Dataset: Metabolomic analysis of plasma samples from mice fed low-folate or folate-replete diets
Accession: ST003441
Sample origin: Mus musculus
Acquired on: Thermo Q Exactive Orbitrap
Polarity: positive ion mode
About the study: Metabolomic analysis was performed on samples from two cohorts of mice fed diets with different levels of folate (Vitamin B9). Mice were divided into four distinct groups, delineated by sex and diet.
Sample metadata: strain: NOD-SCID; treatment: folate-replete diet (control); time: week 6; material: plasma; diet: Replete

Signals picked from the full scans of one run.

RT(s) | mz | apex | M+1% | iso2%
490 | 676.174 | 1.1e6 | - | -
490 | 708.085 | 5.7e5 | 148 | -
490 | 213.123 | 2.9e5 | - | -
490 | 646.993 | 2.6e5 | - | -
490 | 400.244 | 1.6e5 | - | -
491 | 148.097 | 8.4e5 | - | -
491 | 782.884 | 6.9e5 | - | -
491 | 782.621 | 5.6e5 | - | -
491 | 706.751 | 4.7e5 | - | -
491 | 707.085 | 3.0e5 | - | -
491 | 212.081 | 1.9e5 | - | -
493 | 197.090 | 8.5e5 | - | -
493 | 782.779 | 7.1e5 | - | -
493 | 708.467 | 6.8e5 | - | -
493 | 782.832 | 6.7e5 | - | -
493 | 646.689 | 6.6e5 | - | -
493 | 706.989 | 4.0e5 | - | -
493 | 743.440 | 3.8e5 | - | -
493 | 871.131 | 2.2e5 | - | -
493 | 248.170 | 1.8e5 | - | -
494 | 112.076 | 5.3e5 | - | -
494 | 645.513 | 4.5e5 | - | -
494 | 674.854 | 3.6e5 | - | -
494 | 365.174 | 1.9e5 | - | -
495 | 743.591 | 1.1e6 | - | -
495 | 173.092 | 1.0e6 | - | -
495 | 708.563 | 6.0e5 | - | -
495 | 674.762 | 4.7e5 | - | -
495 | 853.495 | 2.7e5 | - | -
495 | 204.009 | 2.4e5 | - | -
496 | 743.641 | 1.1e6 | - | -
496 | 708.229 | 1.0e6 | - | -
496 | 676.264 | 6.3e5 | - | -
496 | 803.171 | 4.6e5 | - | -
496 | 172.067 | 2.4e5 | - | -
497 | 246.181 | 4.9e5 | - | -
497 | 743.890 | 4.8e5 | - | -
497 | 742.188 | 4.0e5 | - | -
497 | 706.844 | 3.4e5 | - | -
497 | 744.725 | 2.7e5 | - | -
